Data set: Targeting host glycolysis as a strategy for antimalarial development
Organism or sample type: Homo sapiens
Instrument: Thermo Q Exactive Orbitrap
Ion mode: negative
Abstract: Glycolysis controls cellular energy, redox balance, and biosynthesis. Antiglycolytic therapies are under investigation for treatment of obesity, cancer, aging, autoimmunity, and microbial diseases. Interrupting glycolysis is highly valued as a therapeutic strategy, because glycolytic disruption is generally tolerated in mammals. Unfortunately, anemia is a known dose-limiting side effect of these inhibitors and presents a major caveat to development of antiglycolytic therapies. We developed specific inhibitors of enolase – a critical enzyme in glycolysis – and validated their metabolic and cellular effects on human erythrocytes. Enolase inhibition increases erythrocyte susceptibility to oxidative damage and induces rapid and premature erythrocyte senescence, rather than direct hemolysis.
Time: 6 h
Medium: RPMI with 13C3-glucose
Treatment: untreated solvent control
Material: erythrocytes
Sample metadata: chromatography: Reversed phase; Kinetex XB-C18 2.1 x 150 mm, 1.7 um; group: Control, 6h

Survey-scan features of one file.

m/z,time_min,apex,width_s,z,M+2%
74.989,1.77,7.9e3,6,-,-
173.117,1.78,7.2e3,17,-,-
113.053,1.80,6.7e3,6,-,-
118.968,1.80,5.9e3,6,-,-
143.020,1.81,7.6e3,14,-,-
195.051,1.81,7.2e3,36,-,-
80.964,1.82,7.9e3,5,-,-
173.056,1.84,7.9e3,9,-,-
74.031,1.85,6.7e3,3,-,-
129.065,1.85,6.6e3,26,-,-
269.248,1.86,8.0e3,28,-,-
132.019,1.86,7.6e3,9,-,-
88.047,1.86,7.5e3,7,-,-
155.106,1.88,8.3e3,29,-,-
141.054,1.88,7.0e3,10,-,-
164.034,1.88,7.0e3,7,-,-
338.067,1.88,6.9e3,6,-,-
143.008,1.88,6.8e3,6,-,-
177.091,1.89,8.7e3,9,-,-
187.071,1.89,8.6e3,21,-,-
106.917,1.89,6.5e3,5,-,-
88.010,1.90,7.9e3,14,-,-
151.061,1.90,7.6e3,18,-,-
185.081,1.90,5.9e3,5,-,-
185.056,1.92,6.6e3,16,-,-
180.049,1.93,8.5e3,68,-,-
250.145,1.93,7.4e3,21,-,-
167.056,1.94,7.5e3,6,-,-
123.044,1.94,7.2e3,5,-,-
264.952,1.96,7.8e3,13,-,-
219.175,1.97,8.6e3,39,-,-
115.021,1.97,7.7e3,7,-,-
98.042,1.97,7.4e3,37,-,-
168.029,1.97,5.6e3,4,-,-
74.989,2.00,8.2e3,10,-,-
142.013,2.00,8.1e3,14,-,-
102.063,2.00,8.0e3,26,-,-
103.030,2.00,7.1e3,14,-,-
116.919,2.00,6.8e3,15,-,-
77.013,2.00,6.0e3,5,-,-
89.924,2.01,8.7e3,9,-,-
202.029,2.01,8.5e3,6,-,-
157.011,2.01,7.6e3,22,-,-
144.040,2.01,7.1e3,6,-,-
88.047,2.01,6.9e3,11,-,-
130.094,2.01,6.5e3,6,-,-
211.133,2.01,6.0e3,8,-,-
152.070,2.02,7.7e3,13,-,-
172.097,2.04,6.6e3,16,-,-
200.173,2.05,8.4e3,37,-,-
210.921,2.05,7.8e3,10,-,-
168.077,2.06,8.3e3,14,-,-
149.023,2.06,6.8e3,9,-,-
171.047,2.08,8.4e3,19,-,-
113.053,2.08,7.3e3,22,-,-
215.041,2.08,7.3e3,6,-,-
219.098,2.08,7.2e3,9,-,-
190.949,2.10,7.2e3,19,-,-
155.009,2.16,8.2e3,15,-,-
236.992,2.16,7.2e3,6,-,-
161.063,2.16,7.1e3,10,-,-
96.031,2.17,8.5e3,26,-,-
163.039,2.18,6.3e3,6,-,-
151.061,2.21,6.6e3,7,-,-
162.102,2.22,8.7e3,57,-,-
264.952,2.22,8.7e3,29,-,-
186.051,2.22,7.9e3,5,-,-
144.040,2.22,7.6e3,29,-,-
173.046,2.22,7.3e3,12,-,-
97.028,2.24,8.8e3,47,-,-
239.103,2.24,8.3e3,33,-,-
178.043,2.24,8.3e3,41,-,-
106.917,2.24,7.8e3,9,-,-
141.054,2.24,7.8e3,22,-,-
147.967,2.24,7.4e3,11,-,-
143.008,2.24,6.9e3,10,-,-
208.072,2.24,6.3e3,13,-,-
123.044,2.25,8.2e3,10,-,-
178.050,2.25,7.7e3,8,-,-
94.039,2.25,7.3e3,11,-,-
173.056,2.25,7.0e3,11,-,-
86.000,2.25,7.0e3,21,-,-
197.092,2.25,6.0e3,8,-,-
237.062,2.26,6.2e3,6,-,-
434.265,2.27,8.2e3,45,-,-
138.038,2.27,7.1e3,11,-,-
161.063,2.27,7.0e3,3,-,-
173.081,2.30,8.0e3,34,-,-
250.144,2.30,7.7e3,14,-,-
171.065,2.30,6.6e3,14,-,-
215.041,2.31,7.8e3,29,-,-
207.967,2.33,7.2e3,8,-,-
219.098,2.33,7.1e3,11,-,-
103.030,2.34,7.7e3,9,-,-
89.924,2.37,8.2e3,14,-,-
341.031,2.37,7.6e3,13,-,-
237.974,2.37,7.6e3,9,-,-
232.869,2.38,8.5e3,10,-,-
137.054,2.38,8.2e3,9,-,-
211.133,2.38,7.0e3,6,-,-
118.049,2.38,6.6e3,10,-,-
115.002,2.39,8.2e3,6,-,-
219.007,2.39,8.1e3,10,-,-
131.008,2.39,7.3e3,12,-,-
60.007,2.41,6.5e3,12,-,-
186.051,2.41,6.2e3,6,-,-
75.035,2.42,6.5e3,9,-,-
194.988,2.45,6.5e3,14,-,-
184.035,2.45,6.1e3,14,-,-
204.063,2.46,7.3e3,6,-,-
102.063,2.46,6.8e3,9,-,-
213.149,2.46,6.8e3,12,-,-
210.921,2.46,6.6e3,4,-,-
190.985,2.46,6.6e3,10,-,-
82.016,2.46,6.4e3,14,-,-
161.063,2.47,7.1e3,10,-,-
131.008,2.49,6.7e3,10,-,-
115.001,2.50,7.6e3,6,-,-
171.065,2.50,6.5e3,6,-,-
109.998,2.51,8.2e3,47,-,-
168.077,2.51,7.6e3,20,-,-
115.021,2.51,7.2e3,33,-,-
106.979,2.52,7.7e3,10,-,-
119.945,2.52,7.1e3,8,-,-
172.097,2.52,6.9e3,8,-,-
186.051,2.52,6.6e3,5,-,-
214.905,2.52,6.0e3,7,-,-
260.104,2.55,6.4e3,10,-,-
61.988,2.55,6.2e3,9,-,-
129.065,2.57,8.7e3,41,-,-
157.011,2.57,8.5e3,14,-,-
130.094,2.57,7.8e3,34,-,-
106.917,2.57,7.5e3,16,-,-
124.002,2.57,6.2e3,7,-,-
168.065,2.58,8.0e3,16,-,-
264.160,2.59,6.5e3,6,-,-
138.038,2.59,6.4e3,7,-,-
219.098,2.61,7.2e3,11,-,-
113.053,2.62,8.5e3,4,-,-
123.044,2.62,7.3e3,22,-,-
225.087,2.63,7.4e3,12,-,-
91.930,2.63,7.0e3,33,-,-
88.047,2.65,7.3e3,15,-,-
200.173,2.66,7.8e3,18,-,-
159.065,2.66,7.6e3,10,-,-
172.097,2.66,7.4e3,5,-,-
157.097,2.66,6.3e3,9,-,-
90.922,2.66,5.9e3,6,-,-
154.995,2.66,5.8e3,12,-,-
116.919,2.67,8.7e3,31,-,-
194.988,2.67,5.5e3,6,-,-
178.043,2.68,8.6e3,19,-,-
103.030,2.68,8.2e3,17,-,-
80.000,2.68,6.9e3,8,-,-
157.011,2.68,6.9e3,17,-,-
178.050,2.68,6.0e3,4,-,-
183.004,2.68,5.2e3,6,-,-
142.086,2.70,6.1e3,10,-,-
170.027,2.71,6.2e3,5,-,-
173.046,2.73,7.0e3,11,-,-
152.967,2.73,6.2e3,5,-,-
144.040,2.74,7.5e3,6,-,-
143.008,2.75,7.2e3,12,-,-
141.010,2.75,6.5e3,10,-,-
172.957,2.77,6.6e3,14,-,-
270.942,2.78,8.3e3,24,-,-
240.081,2.78,8.1e3,11,-,-
138.038,2.78,7.5e3,13,-,-
219.175,2.78,7.4e3,8,-,-
158.988,2.78,7.3e3,5,-,-
87.035,2.78,7.3e3,9,-,-
174.946,2.78,6.9e3,3,-,-
193.061,2.78,5.9e3,9,-,-
61.988,2.79,7.8e3,8,-,-
173.056,2.79,6.6e3,8,-,-
118.049,2.79,6.3e3,14,-,-
185.056,2.79,6.1e3,12,-,-
119.945,2.82,6.2e3,5,-,-
207.967,2.83,7.3e3,21,-,-
106.917,2.83,6.7e3,5,-,-
393.963,2.83,6.5e3,6,-,-
165.029,2.83,5.6e3,18,-,-
219.007,2.85,7.7e3,9,-,-
219.098,2.85,6.3e3,10,-,-
165.054,2.85,5.6e3,7,-,-
174.946,2.86,7.4e3,6,-,-
190.985,2.86,6.6e3,10,-,-
163.075,2.86,5.5e3,8,-,-
77.012,2.87,7.2e3,14,-,-
121.050,2.87,6.4e3,6,-,-
210.921,2.88,6.8e3,6,-,-
115.002,2.90,7.8e3,7,-,-
116.931,2.90,7.3e3,6,-,-
123.038,2.90,5.8e3,11,-,-
142.061,2.91,7.1e3,14,-,-
149.023,2.91,5.7e3,7,-,-
225.087,2.92,6.7e3,6,-,-
